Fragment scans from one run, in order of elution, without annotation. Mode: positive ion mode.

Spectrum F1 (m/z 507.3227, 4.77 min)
(124.0796 2.1) (137.0593 3.5) (159.0818 2.5)
(171.0824 3.8) (382.2387 5.6) (383.2462 100.0)
(384.2470 32.6) (385.2582 5.9) (395.2250 2.0)
(507.3202 16.8)

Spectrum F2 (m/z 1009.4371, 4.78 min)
(137.0606 28.9) (151.0390 100.0) (152.0431 11.2)
(168.0654 9.0) (205.1217 10.5) (215.1050 8.2)
(217.1199 9.1) (309.1180 15.7) (377.1415 9.2)
(483.1833 48.8) (484.1799 18.0) (885.3790 8.4)
(1007.4085 7.7) (1009.4423 9.9)

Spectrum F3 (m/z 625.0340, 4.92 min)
(455.9871 2.1) (475.9933 2.3) (477.9894 4.1)
(540.0057 10.4) (558.0161 3.4) (622.0287 100.0)
(623.0311 17.8)

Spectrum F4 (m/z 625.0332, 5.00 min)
(393.9708 2.5) (455.9890 2.0) (475.9950 2.4)
(477.9906 4.4) (540.0062 11.5) (558.0169 3.5)
(622.0292 100.0) (623.0322 17.5)

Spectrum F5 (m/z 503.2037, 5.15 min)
(137.0582 10.2) (151.0347 9.0) (151.0763 8.1)
(156.0097 8.4) (218.0918 7.0) (219.1746 100.0)
(220.1790 17.2) (285.0237 9.6) (308.1015 6.7)
(340.1329 10.7) (374.1756 9.5) (378.1456 8.0)
(501.1892 11.9) (503.2039 34.6)

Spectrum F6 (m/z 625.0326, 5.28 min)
(393.9710 2.4) (455.9882 2.1) (475.9943 2.4)
(477.9892 4.4) (540.0066 11.4) (558.0175 3.5)
(622.0286 100.0) (623.0320 17.7)

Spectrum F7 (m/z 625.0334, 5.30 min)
(393.9709 2.4) (455.9875 2.2) (475.9935 2.6)
(477.9889 4.1) (540.0062 10.6) (558.0162 3.7)
(622.0286 100.0) (623.0315 16.9)

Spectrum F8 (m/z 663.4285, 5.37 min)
(80.0559 3.3) (89.0620 5.6) (102.0683 3.9)
(124.0800 3.3) (133.0873 5.1) (144.0784 8.0)
(166.0906 2.8) (168.1085 2.8) (177.1141 5.4)
(188.1022 4.1) (229.1542 12.5) (622.0303 5.2)
(634.3395 3.0) (663.4276 100.0)

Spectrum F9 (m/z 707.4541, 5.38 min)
(89.0579 7.6) (124.0808 10.9) (133.0860 10.9)
(166.0902 9.1) (184.0727 13.4) (188.1067 9.5)
(221.1388 5.2) (233.0706 5.4) (645.0171 6.3)
(704.5871 5.3) (704.7973 11.3) (704.9980 7.8)
(705.2019 5.4) (707.4555 100.0)

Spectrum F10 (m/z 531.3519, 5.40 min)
(177.1155 3.0) (219.1755 26.3) (374.1871 2.9)
(529.2531 5.1) (529.3201 5.9) (531.3511 100.0)

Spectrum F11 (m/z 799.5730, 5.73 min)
(133.0868 4.9) (273.1869 3.4) (319.2442 4.3)
(337.2560 3.9) (353.2456 5.1) (355.2630 100.0)
(356.2681 26.8) (373.2730 13.0) (374.2777 4.5)
(727.5203 3.9) (763.5519 7.8) (796.5127 8.4)
(797.5223 5.6) (797.9570 3.2)

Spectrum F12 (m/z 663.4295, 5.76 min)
(133.0865 4.7) (144.0756 4.4) (151.0749 4.8)
(166.0877 4.3) (177.1106 6.6) (221.1382 2.9)
(327.1591 5.2) (339.1242 5.1) (340.1314 49.5)
(341.1321 7.0) (605.4266 2.8) (660.7676 5.1)
(660.9649 2.5) (663.4298 100.0)

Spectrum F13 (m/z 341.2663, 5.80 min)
(268.3006 1.6) (269.2997 1.8) (337.2014 4.2)
(339.3230 1.3) (341.2674 100.0)

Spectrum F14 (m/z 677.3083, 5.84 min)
(102.0681 4.1) (133.0842 4.2) (144.0776 4.4)
(159.0421 32.6) (160.0458 3.4) (213.0891 23.1)
(327.1587 4.4) (349.1414 52.9) (350.1428 10.5)
(351.1565 100.0) (352.1602 23.5) (353.1627 3.2)
(367.1512 4.3) (677.3076 56.3)

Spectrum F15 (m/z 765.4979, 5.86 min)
(133.0847 3.9) (765.4980 100.0)

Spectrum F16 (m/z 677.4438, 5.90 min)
(87.0427 3.6) (89.0617 5.5) (124.0823 4.0)
(133.0872 9.1) (177.1132 5.8) (188.1017 3.3)
(235.7929 2.5) (283.2643 12.9) (284.2693 3.2)
(351.1579 11.3) (619.4327 2.6) (661.1708 3.5)
(675.3051 3.2) (677.4455 100.0)

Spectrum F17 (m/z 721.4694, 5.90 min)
(89.0592 6.4) (124.0808 5.2) (133.0850 8.1)
(177.1104 4.8) (279.7486 3.8) (658.0174 3.3)
(697.5779 3.7) (705.0570 4.1) (719.2571 4.1)
(721.4705 100.0)

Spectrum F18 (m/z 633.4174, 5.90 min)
(89.0602 4.5) (124.0801 3.0) (133.0870 6.2)
(177.1081 4.5) (210.1175 2.6) (259.0952 7.6)
(283.2592 2.2) (455.3523 16.9) (456.3582 2.9)
(575.4176 4.6) (620.3522 2.4) (620.6766 3.5)
(631.3924 4.9) (633.4190 100.0)

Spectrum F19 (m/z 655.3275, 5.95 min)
(133.0870 11.8) (137.0598 71.0) (138.0620 9.3)
(153.0540 14.0) (159.0795 15.6) (173.0965 13.7)
(175.0762 15.8) (175.1126 8.8) (191.1069 17.8)
(205.1225 100.0) (206.1247 20.3) (207.1005 20.4)
(463.2087 9.9) (653.2173 10.7)

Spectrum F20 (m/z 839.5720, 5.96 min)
(102.0678 4.4) (177.1116 4.7) (356.2655 4.0)
(413.3034 4.0) (770.2644 4.5) (837.4919 6.9)
(839.5734 100.0)

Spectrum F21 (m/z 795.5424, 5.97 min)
(115.9632 2.7) (211.1488 5.2) (326.1727 4.7)
(355.2609 8.4) (761.4474 2.4) (792.1489 2.7)
(795.5461 100.0)

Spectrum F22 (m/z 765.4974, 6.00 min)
(177.1133 3.0) (355.2637 9.6) (356.2628 3.1)
(707.5093 2.0) (762.7899 2.2) (765.4965 100.0)

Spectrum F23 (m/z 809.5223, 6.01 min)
(124.0788 5.3) (133.0865 6.9) (177.1131 5.3)
(309.2787 15.7) (413.2602 6.5) (414.2674 10.8)
(431.2784 7.7) (684.0953 4.3) (745.4689 4.9)
(805.5573 32.4) (806.5623 73.6) (807.5637 30.0)
(807.9446 5.4) (809.5226 100.0)

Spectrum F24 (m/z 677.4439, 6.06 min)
(73.0286 4.2) (89.0590 4.0) (124.0818 3.1)
(133.0860 6.6) (166.0902 3.1) (177.1102 8.0)
(188.1010 4.8) (309.2759 4.5) (619.4332 4.7)
(656.2981 3.0) (664.7866 3.2) (667.7124 3.0)
(675.2842 3.3) (677.4458 100.0)

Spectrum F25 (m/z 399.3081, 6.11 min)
(95.0867 4.5) (115.9620 16.9) (116.9680 11.8)
(117.9602 13.7) (118.9713 4.6) (119.9550 9.4)
(126.9668 6.6) (133.9710 8.6) (161.9643 4.2)
(311.2981 8.3) (319.9872 4.4) (373.9675 4.5)
(395.9848 4.1) (399.3105 100.0)

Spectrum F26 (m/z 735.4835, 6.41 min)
(102.0676 4.3) (133.0875 6.4) (221.1377 4.7)
(677.4922 6.7) (705.4039 4.0) (735.4863 100.0)

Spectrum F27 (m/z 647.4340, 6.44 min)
(89.0603 9.7) (113.0605 3.2) (115.9602 2.8)
(133.0869 3.2) (177.1086 5.7) (213.9316 3.3)
(236.9473 3.8) (243.1214 2.9) (451.2194 3.3)
(589.4227 4.4) (635.1872 4.8) (644.0084 3.8)
(647.4353 100.0)

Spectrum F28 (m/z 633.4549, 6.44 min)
(133.0877 4.4) (188.1028 10.7) (207.0508 2.9)
(607.6685 2.9) (616.7414 4.9) (631.4523 3.8)
(633.4543 100.0)

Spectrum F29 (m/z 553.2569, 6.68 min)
(142.9394 1.9) (147.1197 0.8) (298.3488 1.2)
(405.1697 0.7) (419.1830 5.3) (420.1869 1.0)
(550.4798 0.9) (550.6310 14.7) (551.6318 6.4)
(553.2556 100.0)

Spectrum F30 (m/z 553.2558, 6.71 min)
(142.9361 0.7) (419.1832 7.8) (420.1891 1.3)
(421.1856 0.6) (550.6289 11.2) (551.6349 4.1)
(553.2556 100.0)

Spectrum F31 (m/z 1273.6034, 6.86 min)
(525.1826 3.6) (581.2427 38.8) (582.2463 11.2)
(583.2498 2.7) (637.3052 100.0) (638.3078 37.0)
(639.3126 6.5) (659.2861 4.3)

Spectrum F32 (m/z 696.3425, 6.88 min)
(89.0583 3.5) (166.0903 2.1) (188.1004 2.2)
(283.2662 3.9) (526.1878 2.0) (581.2394 13.8)
(582.2498 4.0) (637.3023 8.5) (638.2998 3.5)
(659.2133 2.2) (659.2888 100.0) (660.2923 18.6)

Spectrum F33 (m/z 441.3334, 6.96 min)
(142.9413 4.6) (151.0749 3.9) (158.0338 43.9)
(159.0389 5.5) (160.0519 6.1) (161.1355 3.2)
(165.0898 8.4) (177.0909 3.2) (199.0704 7.0)
(305.2815 29.6) (306.2821 5.4) (401.3041 3.8)
(439.4139 3.2) (441.3307 100.0)

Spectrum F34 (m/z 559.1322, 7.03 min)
(80.0542 2.8) (184.8918 2.6) (223.0654 1.9)
(268.9995 2.3) (285.0074 2.7) (299.0599 2.1)
(300.0604 2.1) (355.0690 3.5) (356.0712 2.3)
(357.0648 7.4) (358.0692 2.3) (373.1004 2.5)
(519.2579 2.3) (559.1317 100.0)

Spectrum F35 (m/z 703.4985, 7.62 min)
(184.0748 26.6) (384.3414 4.6) (669.3850 4.7)
(699.9752 6.3) (701.2147 7.0) (701.3904 5.4)
(701.5132 5.4) (703.4970 100.0)

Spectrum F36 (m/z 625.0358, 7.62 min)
(393.9707 2.5) (455.9877 2.0) (475.9936 2.6)
(477.9899 4.2) (540.0061 11.3) (558.0161 3.6)
(622.0289 100.0) (623.0322 17.5)

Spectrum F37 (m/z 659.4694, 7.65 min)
(136.0626 9.0) (163.1461 8.3) (247.1691 8.8)
(339.2677 9.8) (357.2776 78.9) (358.2836 12.3)
(439.2069 23.9) (495.2693 100.0) (496.2767 22.6)
(551.3270 72.4) (552.3310 7.0) (607.3872 28.0)
(657.5244 13.5) (659.4697 57.0)

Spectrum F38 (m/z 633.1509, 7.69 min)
(223.0623 2.4) (225.0508 1.5) (282.0506 1.8)
(286.0101 1.7) (299.0628 2.0) (301.0585 2.1)
(333.1220 1.5) (343.0117 1.3) (355.0703 2.0)
(356.0668 2.3) (357.0687 4.4) (358.0686 1.5)
(631.4727 1.8) (633.1498 100.0)

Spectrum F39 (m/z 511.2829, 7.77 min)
(98.9844 9.0) (142.9386 100.0) (155.0089 12.8)
(187.0364 10.7) (283.2611 5.5) (341.3031 7.2)
(469.3308 10.5)

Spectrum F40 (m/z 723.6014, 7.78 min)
(495.2641 3.8) (551.3300 4.7) (552.3292 2.5)
(607.3929 5.6) (608.3909 2.4) (663.4526 5.0)
(685.4362 100.0) (686.4384 30.9) (687.4421 7.7)
(723.6002 21.9)

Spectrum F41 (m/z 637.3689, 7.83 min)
(121.1006 6.1) (135.1183 6.5) (147.1192 6.0)
(163.1474 9.9) (221.1539 8.7) (247.1697 6.0)
(283.2663 6.1) (357.2788 81.3) (358.2855 15.3)
(634.1537 10.8) (634.5540 7.4) (635.1462 10.5)
(635.3625 6.9) (637.3694 100.0)

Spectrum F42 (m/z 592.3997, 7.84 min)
(142.9383 100.0) (151.0752 43.3) (152.0833 8.1)
(175.0763 11.1) (217.0882 13.8) (218.0884 7.8)
(264.2682 20.7) (309.3268 9.2) (310.3104 79.5)
(311.3126 23.2) (327.3373 21.6) (416.3655 65.8)
(417.3698 15.4) (482.3740 12.7)

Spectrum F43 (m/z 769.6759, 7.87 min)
(164.9221 12.9) (164.9867 8.2) (179.0012 43.7)
(194.9961 30.3) (197.0137 12.4) (210.9936 11.7)
(213.0086 18.4) (214.9877 6.7) (229.0030 23.0)
(326.8220 6.9) (436.2873 6.7) (449.2936 7.1)
(689.5500 6.4) (769.6742 100.0)

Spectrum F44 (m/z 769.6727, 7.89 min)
(142.9366 6.6) (164.9227 13.6) (164.9843 11.8)
(179.0014 24.9) (180.9821 10.8) (194.9965 17.1)
(197.0120 26.1) (210.9921 10.4) (214.9870 6.9)
(229.0017 7.9) (263.1019 6.4) (264.8483 7.4)
(281.1046 6.3) (769.6768 100.0)

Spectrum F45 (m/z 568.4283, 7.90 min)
(80.9487 8.8) (119.0870 16.3) (142.9402 14.1)
(145.1020 14.2) (157.0996 8.8) (164.9201 100.0)
(183.1169 9.2) (185.1359 10.6) (211.1444 10.2)
(281.2955 9.7) (282.2796 15.2) (310.3120 25.2)
(311.3123 10.6) (566.6240 10.3)

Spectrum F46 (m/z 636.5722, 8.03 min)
(164.9179 8.4) (283.2680 5.9) (298.2718 4.2)
(311.2935 5.8) (380.3336 5.2) (381.3383 4.1)
(625.3599 3.5) (628.0188 3.5) (633.1455 14.8)
(634.1520 12.0) (634.3541 6.8) (634.5556 6.6)
(634.9534 3.6) (636.5700 100.0)

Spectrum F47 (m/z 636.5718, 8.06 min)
(123.1154 5.1) (222.8808 5.9) (283.2620 7.6)
(311.2953 5.3) (380.3312 9.6) (381.3283 4.0)
(633.1440 8.6) (634.1555 10.4) (634.3608 6.6)
(634.4644 7.4) (634.5551 7.3) (634.7580 7.5)
(634.9513 5.2) (636.5718 100.0)

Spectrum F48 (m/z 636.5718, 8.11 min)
(164.9187 2.7) (281.2486 2.5) (283.2659 5.2)
(311.2996 4.3) (380.3404 6.2) (633.1492 7.1)
(633.4299 2.6) (633.4772 3.3) (634.1506 8.3)
(634.3553 10.1) (634.5505 3.6) (634.9684 3.3)
(636.5727 100.0)

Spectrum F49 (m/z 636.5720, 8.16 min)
(137.0590 2.5) (142.9388 3.1) (283.2617 5.5)
(311.2996 2.7) (380.3278 10.2) (381.3340 4.8)
(633.1439 8.6) (633.5226 4.8) (634.1536 7.0)
(634.3545 3.8) (634.4413 4.3) (634.5449 4.6)
(634.7570 3.4) (636.5704 100.0)

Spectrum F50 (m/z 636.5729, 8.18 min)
(81.0709 3.1) (164.9200 4.0) (184.8923 2.8)
(283.2629 3.0) (380.3285 15.2) (381.3299 4.5)
(633.1514 4.1) (633.4697 4.3) (634.1544 4.6)
(634.3602 5.7) (634.4517 3.3) (634.5114 2.8)
(634.5509 6.0) (636.5718 100.0)

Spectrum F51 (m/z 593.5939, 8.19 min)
(142.9387 100.0) (144.9355 6.0) (147.1141 3.8)
(160.9496 3.8) (166.0918 3.5) (309.3264 23.8)
(310.3122 74.3) (311.3152 12.2) (327.3357 19.3)
(334.2425 6.5) (511.2821 7.0) (512.2806 7.4)
(590.5288 5.2) (593.6003 3.8)

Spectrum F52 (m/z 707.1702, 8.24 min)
(142.9397 3.4) (164.9196 5.2) (184.0739 30.2)
(185.0750 2.5) (223.0618 2.3) (224.0642 2.7)
(355.0682 2.6) (356.0684 4.6) (357.0722 3.7)
(358.0696 2.7) (361.0264 3.6) (373.0992 2.4)
(704.7851 2.6) (707.1687 100.0)

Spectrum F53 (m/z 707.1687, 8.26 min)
(184.0737 12.0) (223.0637 3.6) (225.0602 2.5)
(285.0105 1.5) (299.0635 2.5) (343.0183 1.8)
(355.0707 5.1) (356.0699 3.2) (357.0689 6.5)
(358.0711 1.6) (361.0274 1.9) (373.0981 1.9)
(431.0841 1.7) (707.1691 100.0)

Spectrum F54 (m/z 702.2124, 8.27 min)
(184.0730 70.8) (223.0637 35.6) (281.0495 29.2)
(285.0088 25.3) (299.0623 46.0) (341.0186 19.7)
(355.0710 100.0) (356.0704 35.3) (357.0675 20.2)
(359.0292 33.7) (371.1017 22.5) (416.3174 16.7)
(417.3172 18.2) (429.0897 22.1)

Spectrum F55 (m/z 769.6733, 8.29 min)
(164.9208 8.7) (164.9864 10.4) (179.0016 30.6)
(179.9995 11.4) (180.9816 10.2) (194.9955 17.2)
(197.0114 17.6) (198.9897 7.9) (210.9911 11.1)
(213.0066 15.1) (222.8803 7.3) (229.0017 11.7)
(435.2744 9.4) (769.6743 100.0)

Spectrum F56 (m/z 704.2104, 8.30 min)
(73.0473 6.5) (184.0734 100.0) (185.0784 10.3)
(223.0644 19.7) (224.0660 7.1) (281.0497 11.2)
(285.0097 13.6) (299.0634 11.8) (341.0165 9.0)
(355.0691 40.4) (356.0686 13.3) (359.0281 13.9)
(371.1017 10.5) (429.0881 14.6)

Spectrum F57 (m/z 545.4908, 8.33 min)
(95.0860 19.7) (440.3292 18.8) (543.2751 55.5)
(545.4907 100.0)

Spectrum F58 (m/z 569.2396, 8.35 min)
(142.9395 17.1) (164.9200 100.0) (282.2782 8.6)
(283.2744 14.3) (299.3081 8.3) (310.3155 10.8)
(311.2947 6.0) (311.3134 9.1) (450.2979 5.4)
(567.3239 5.8) (567.4802 6.4) (567.6254 9.3)

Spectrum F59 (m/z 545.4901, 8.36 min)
(526.4595 11.0) (543.2672 75.4) (543.4448 12.7)
(545.4920 100.0)

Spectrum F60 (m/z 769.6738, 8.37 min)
(164.9846 13.1) (179.0008 34.4) (180.0007 7.5)
(180.9813 15.5) (194.9963 30.6) (197.0121 25.0)
(210.9907 16.9) (213.0078 16.3) (214.9886 6.6)
(228.9997 16.5) (281.1068 8.2) (435.2838 8.8)
(436.2807 6.6) (769.6755 100.0)

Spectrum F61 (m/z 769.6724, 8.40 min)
(164.9870 6.8) (179.0014 29.0) (180.0001 9.8)
(180.9806 9.3) (194.9952 24.7) (196.9763 12.6)
(197.0133 22.8) (198.9933 7.3) (210.9898 10.7)
(213.0063 15.7) (214.9856 13.5) (229.0016 17.7)
(281.1066 9.1) (769.6730 100.0)

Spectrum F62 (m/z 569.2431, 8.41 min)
(95.0867 5.3) (142.9391 12.6) (164.9205 100.0)
(166.9149 9.7) (264.2772 7.0) (282.2765 14.5)
(284.2972 13.6) (310.3149 8.7) (311.3089 10.3)
(511.2786 5.8) (566.6211 11.8)

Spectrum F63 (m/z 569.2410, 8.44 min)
(80.9473 4.7) (142.9384 16.5) (147.1152 5.1)
(159.1195 4.4) (164.9207 100.0) (264.2668 8.7)
(282.2774 9.6) (283.2867 8.0) (311.3106 10.1)
(566.6199 8.1)

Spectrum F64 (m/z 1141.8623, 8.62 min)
(321.2598 2.1) (339.2678 8.6) (355.2604 2.3)
(357.2796 100.0) (358.2827 24.6) (359.2835 3.0)
(375.2891 2.7) (713.5522 14.0) (714.5544 5.3)
(731.5594 6.6) (732.5685 2.9) (733.5618 2.2)
(749.5723 2.5) (1123.8555 2.1)

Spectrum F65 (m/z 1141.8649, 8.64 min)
(339.2681 5.9) (357.2794 100.0) (358.2826 22.9)
(359.2869 3.3) (375.2921 2.9) (713.5505 11.6)
(714.5536 6.4) (731.5603 4.7) (732.5652 2.9)
(1141.8634 2.4)

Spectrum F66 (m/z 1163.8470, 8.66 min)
(358.2813 3.0) (1163.8403 100.0)

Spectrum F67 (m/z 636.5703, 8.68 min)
(264.2723 2.7) (277.0710 2.4) (283.2650 4.8)
(311.2974 2.7) (380.3321 6.4) (381.3342 4.0)
(543.4648 1.6) (603.4315 2.1) (633.1429 3.9)
(633.4539 3.3) (634.1492 2.7) (634.3640 1.9)
(634.4552 4.2) (636.5721 100.0)

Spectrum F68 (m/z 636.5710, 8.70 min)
(135.1160 2.0) (164.9229 2.3) (264.2695 5.3)
(283.2596 2.5) (311.2938 3.6) (324.1995 1.9)
(325.2118 1.6) (380.3271 6.1) (381.3379 2.0)
(603.4431 2.6) (633.4888 2.6) (634.1520 4.6)
(634.4341 2.9) (636.5707 100.0)

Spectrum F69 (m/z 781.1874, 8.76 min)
(223.0639 5.6) (224.0636 4.0) (225.0536 3.3)
(281.0489 3.2) (299.0621 6.0) (355.0702 10.8)
(356.0709 9.8) (357.0673 11.4) (358.0642 4.6)
(360.0302 3.8) (371.1021 3.7) (373.0978 3.5)
(431.0856 3.9) (781.1879 100.0)

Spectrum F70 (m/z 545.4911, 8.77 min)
(543.4169 8.6) (543.5585 6.5) (545.4910 100.0)

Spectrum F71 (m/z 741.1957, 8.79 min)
(147.0643 30.9) (149.0451 38.1) (221.0839 22.2)
(225.0429 24.0) (239.0952 25.6) (281.0518 61.8)
(282.0528 21.0) (299.0621 100.0) (300.0625 25.5)
(301.0603 17.3) (341.0173 36.2) (355.0695 21.4)
(359.0280 43.9) (415.0375 22.6)

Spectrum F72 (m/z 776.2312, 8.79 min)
(162.9059 10.2) (223.0629 31.0) (266.9982 11.3)
(281.0496 21.9) (285.0124 12.8) (299.0624 36.4)
(341.0191 17.0) (355.0710 100.0) (356.0724 32.9)
(357.0667 18.6) (359.0279 27.9) (371.1000 30.3)
(372.1036 11.4) (429.0906 26.0)

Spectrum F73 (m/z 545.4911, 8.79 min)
(115.9676 4.2) (154.0873 4.8) (494.0024 5.7)
(543.3855 4.1) (543.4437 4.7) (545.4898 100.0)

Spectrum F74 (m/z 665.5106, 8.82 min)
(187.0370 100.0) (188.0391 13.7) (311.2917 12.7)
(495.2668 35.8) (496.2700 10.4) (501.4628 26.8)
(502.4686 13.6) (551.3345 38.7) (607.3902 26.1)
(608.3887 17.8) (662.5858 63.2) (663.4482 35.1)
(663.5863 24.9) (665.5084 40.9)

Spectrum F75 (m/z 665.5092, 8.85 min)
(187.0367 100.0) (188.0429 10.9) (311.2969 11.4)
(495.2656 28.9) (501.4647 25.0) (551.3306 34.4)
(552.3400 19.1) (607.3893 28.5) (608.3929 10.4)
(662.5899 53.2) (663.4600 29.3) (663.5436 16.8)
(663.5895 26.8) (665.5107 49.9)

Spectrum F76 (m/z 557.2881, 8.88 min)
(126.9448 6.2) (142.9402 6.5) (209.0564 6.3)
(211.0344 8.8) (223.0683 3.9) (453.3312 3.6)
(454.3438 22.1) (455.3477 15.1) (475.3118 4.1)
(477.3372 5.5) (478.3386 6.3) (493.3274 18.7)
(494.3278 9.6) (557.2891 100.0)

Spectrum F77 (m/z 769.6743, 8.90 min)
(164.9873 12.7) (179.0012 29.1) (180.9818 10.0)
(194.9970 20.2) (197.0117 19.2) (210.9909 17.7)
(213.0094 17.3) (214.9892 7.6) (229.0023 16.0)
(247.0132 5.1) (267.0895 8.3) (281.1029 7.0)
(435.2773 10.8) (769.6755 100.0)

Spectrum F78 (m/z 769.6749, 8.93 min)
(164.9849 13.6) (179.0008 38.0) (180.0012 6.3)
(194.9964 28.4) (197.0125 16.6) (198.9894 8.0)
(210.9910 13.0) (213.0057 11.1) (229.0031 17.0)
(249.0820 6.8) (281.1067 9.2) (435.2778 10.3)
(449.2949 5.8) (769.6745 100.0)

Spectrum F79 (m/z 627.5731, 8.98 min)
(151.0766 6.2) (164.9198 7.7) (223.0647 8.2)
(339.2670 8.8) (355.0702 7.0) (477.9903 7.6)
(542.0129 13.5) (609.5568 12.0) (624.0330 100.0)
(624.5675 31.6) (625.0359 41.7) (625.4843 10.4)
(625.5637 9.6) (626.0468 9.7)

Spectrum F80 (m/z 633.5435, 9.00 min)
(163.1503 4.4) (164.9189 5.2) (321.2440 6.5)
(323.2550 39.2) (324.2695 5.9) (380.3298 15.1)
(381.3353 9.0) (571.5115 5.1) (630.5593 5.1)
(631.3157 4.5) (631.5248 9.6) (633.5411 100.0)

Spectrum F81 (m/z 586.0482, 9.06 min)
(124.0065 3.5) (211.0970 4.1) (317.1733 4.4)
(349.9656 4.1) (352.2461 3.9) (393.9677 4.5)
(413.9862 3.5) (475.9951 7.1) (550.5001 3.6)
(558.0175 100.0) (559.0229 6.0) (586.0523 19.6)

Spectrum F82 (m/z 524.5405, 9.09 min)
(97.1026 5.3) (237.1062 5.4) (256.2666 30.8)
(257.2703 7.1) (268.3007 93.2) (269.3079 19.0)
(286.3141 12.3) (298.3488 8.1) (506.5240 19.3)
(522.5957 100.0) (524.5365 7.2)

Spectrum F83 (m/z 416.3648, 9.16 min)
(122.0725 2.7) (123.0816 2.9) (150.0669 18.2)
(151.0755 100.0) (152.0811 17.2) (163.0738 2.8)
(164.0831 3.2) (165.0898 2.0) (177.0920 6.1)
(191.1075 19.3) (192.1102 2.3) (205.1232 2.2)
(416.3635 22.2)

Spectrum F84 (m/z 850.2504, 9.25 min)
(223.0643 20.6) (281.0527 17.5) (285.0105 15.5)
(299.0618 27.1) (341.0178 17.3) (355.0700 100.0)
(356.0701 35.4) (357.0677 20.6) (359.0292 29.2)
(371.1023 40.9) (372.1011 15.3) (429.0890 23.6)
(430.0889 9.7) (445.1201 14.5)

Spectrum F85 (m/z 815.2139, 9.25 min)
(147.0663 17.0) (149.0447 20.0) (221.0848 36.0)
(225.0439 14.0) (239.0948 25.0) (281.0507 31.9)
(285.0085 22.9) (299.0626 51.2) (300.0626 14.1)
(355.0700 100.0) (356.0705 34.2) (357.0694 21.4)
(359.0282 23.3) (415.0415 13.8)

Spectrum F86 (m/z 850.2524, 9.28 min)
(223.0653 21.6) (224.0637 12.8) (281.0518 16.4)
(285.0117 16.9) (299.0604 30.6) (341.0159 16.7)
(355.0698 100.0) (356.0729 36.5) (357.0674 21.8)
(359.0286 25.0) (371.1021 33.5) (373.0968 9.9)
(429.0881 27.5) (445.1216 13.1)

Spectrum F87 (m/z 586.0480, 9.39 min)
(115.9651 7.8) (288.9965 4.8) (393.9728 13.2)
(413.9799 10.1) (455.9867 10.1) (475.9967 26.2)
(496.0082 7.1) (558.0157 100.0) (559.0215 19.8)
(583.4797 4.9) (584.4831 5.1) (586.0479 52.6)

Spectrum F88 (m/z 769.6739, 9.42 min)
(164.9865 14.3) (179.0009 27.0) (180.0027 7.1)
(194.9954 16.9) (197.0113 16.3) (198.9909 6.4)
(210.9930 8.4) (213.0064 13.0) (214.9877 7.3)
(229.0015 16.4) (267.0925 12.1) (281.1046 7.3)
(435.2869 9.1) (769.6717 100.0)

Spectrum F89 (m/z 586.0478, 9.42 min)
(123.0834 4.0) (125.0969 4.2) (393.9726 4.5)
(413.9803 6.5) (455.9844 9.7) (475.9963 16.9)
(558.0171 100.0) (559.0191 11.5) (583.4503 4.3)
(583.5006 5.8) (584.5137 4.1) (586.0514 31.6)

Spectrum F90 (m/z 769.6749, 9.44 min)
(164.9857 7.6) (179.0015 31.5) (180.9847 6.6)
(194.9962 20.9) (197.0127 11.6) (198.9906 7.7)
(210.9922 11.9) (213.0071 13.0) (229.0014 17.1)
(249.0783 8.4) (267.0909 7.0) (281.1062 7.2)
(435.2868 5.6) (769.6734 100.0)

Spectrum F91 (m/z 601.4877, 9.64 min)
(179.0003 77.5) (179.9986 13.8) (180.9791 21.0)
(194.9965 35.8) (196.9768 15.0) (197.0114 58.9)
(198.9957 18.9) (210.9903 26.4) (213.0058 26.0)
(214.9873 20.4) (229.0008 29.8) (267.0892 21.1)
(281.1038 21.8) (601.4858 100.0)
